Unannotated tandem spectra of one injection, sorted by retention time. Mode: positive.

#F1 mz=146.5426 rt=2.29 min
peak 56.0495 / 47
peak 56.9648 / 31
peak 62.9289 / 100
peak 64.9272 / 41
peak 70.0651 / 27
peak 71.9514 / 12
peak 88.0756 / 8
peak 91.0538 / 8
peak 97.0076 / 62
peak 98.9502 / 34
peak 99.0033 / 17
peak 99.0915 / 34
peak 100.9477 / 18
peak 108.9584 / 7

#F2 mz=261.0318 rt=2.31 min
peak 56.9645 / 77
peak 67.0542 / 14
peak 84.9597 / 64
peak 91.0549 / 22
peak 98.9752 / 35
peak 102.9691 / 14
peak 120.9810 / 25
peak 134.9971 / 36
peak 138.9913 / 79
peak 153.0062 / 100
peak 167.0214 / 15
peak 190.9526 / 31
peak 194.9483 / 15
peak 208.9645 / 14

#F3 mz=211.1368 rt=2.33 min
peak 45.0335 / 20
peak 56.9647 / 65
peak 79.0541 / 27
peak 84.9594 / 51
peak 90.9031 / 24
peak 91.0540 / 75
peak 93.0693 / 23
peak 105.0697 / 61
peak 108.9580 / 21
peak 117.0702 / 21
peak 120.9806 / 27
peak 125.9831 / 20
peak 138.9913 / 100
peak 144.9352 / 41

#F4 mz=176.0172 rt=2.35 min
peak 55.9343 / 14
peak 56.9648 / 78
peak 65.0386 / 16
peak 74.9313 / 13
peak 79.0544 / 14
peak 91.0540 / 100
peak 92.9002 / 18
peak 97.0076 / 60
peak 105.0690 / 12
peak 108.9585 / 18
peak 115.0541 / 45
peak 126.9687 / 14
peak 138.9921 / 16
peak 146.9313 / 27

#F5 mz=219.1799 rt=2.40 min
peak 55.9344 / 13
peak 56.9647 / 100
peak 79.0531 / 19
peak 84.9592 / 26
peak 91.0537 / 39
peak 93.0695 / 17
peak 98.9765 / 19
peak 105.0701 / 36
peak 115.0531 / 13
peak 119.0854 / 19
peak 138.9913 / 39
peak 153.0086 / 20
peak 174.9860 / 17
peak 194.9434 / 15

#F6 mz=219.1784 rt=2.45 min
peak 55.0548 / 19
peak 55.9343 / 12
peak 56.9647 / 100
peak 67.0546 / 14
peak 84.9594 / 40
peak 91.0542 / 52
peak 92.9854 / 12
peak 98.9748 / 15
peak 105.0705 / 32
peak 108.9577 / 16
peak 119.0876 / 13
peak 131.0867 / 13
peak 138.9918 / 52
peak 153.0063 / 21

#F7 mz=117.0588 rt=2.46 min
peak 44.9791 / 6
peak 55.0537 / 12
peak 55.9345 / 27
peak 56.9648 / 36
peak 57.0576 / 11
peak 57.9345 / 16
peak 58.0652 / 100
peak 62.9899 / 5
peak 65.0395 / 9
peak 74.9311 / 12
peak 88.9782 / 9
peak 90.9490 / 6
peak 97.0076 / 62
peak 108.9579 / 28

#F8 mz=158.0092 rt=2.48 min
peak 55.9345 / 19
peak 56.9648 / 8
peak 70.0650 / 3
peak 71.9288 / 3
peak 72.9369 / 7
peak 74.9306 / 7
peak 78.9978 / 3
peak 90.9474 / 6
peak 97.0073 / 100
peak 108.9582 / 26
peak 120.0236 / 3
peak 125.0027 / 3
peak 125.9610 / 9
peak 126.9686 / 17

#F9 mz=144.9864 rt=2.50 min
peak 56.0494 / 38
peak 56.9648 / 42
peak 58.0648 / 14
peak 62.9290 / 100
peak 64.9272 / 41
peak 70.0648 / 28
peak 71.9510 / 14
peak 97.0076 / 72
peak 98.9498 / 36
peak 99.0037 / 14
peak 99.0915 / 37
peak 100.9483 / 20
peak 125.9832 / 12
peak 138.9911 / 11

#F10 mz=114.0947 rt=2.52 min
peak 45.0338 / 5
peak 55.0543 / 13
peak 55.9343 / 57
peak 56.9648 / 22
peak 59.9309 / 16
peak 63.9422 / 5
peak 72.9371 / 17
peak 74.9306 / 9
peak 90.9481 / 15
peak 97.0081 / 9
peak 106.9630 / 7
peak 108.9585 / 100
peak 110.9603 / 6
peak 110.9958 / 5

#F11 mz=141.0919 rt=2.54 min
peak 55.0545 / 18
peak 55.9345 / 11
peak 56.9419 / 9
peak 56.9648 / 100
peak 71.9518 / 7
peak 80.9448 / 10
peak 92.9854 / 8
peak 97.0074 / 40
peak 108.9579 / 50
peak 110.9969 / 13
peak 116.9659 / 35
peak 118.9417 / 6
peak 126.9682 / 35
peak 138.9906 / 8

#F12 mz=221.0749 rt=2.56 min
peak 55.0537 / 43
peak 56.9646 / 100
peak 79.0542 / 32
peak 84.9597 / 58
peak 91.0546 / 23
peak 102.9694 / 22
peak 105.0698 / 26
peak 108.9578 / 19
peak 110.9960 / 18
peak 120.9801 / 23
peak 126.9699 / 27
peak 138.9910 / 98
peak 155.9813 / 18
peak 190.9518 / 17

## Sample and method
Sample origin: Psiadia lucida
Preparation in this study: Plant extracts in hexane or methanol; LC-MS/MS with collision energies of 20 and 40 eV; different injection volumes.
Extract: methanol extract
Title: LC-MS/MS analysis of Psiadia lucida from Madagascar
Tags: Psiadia, lucida, Madagascar
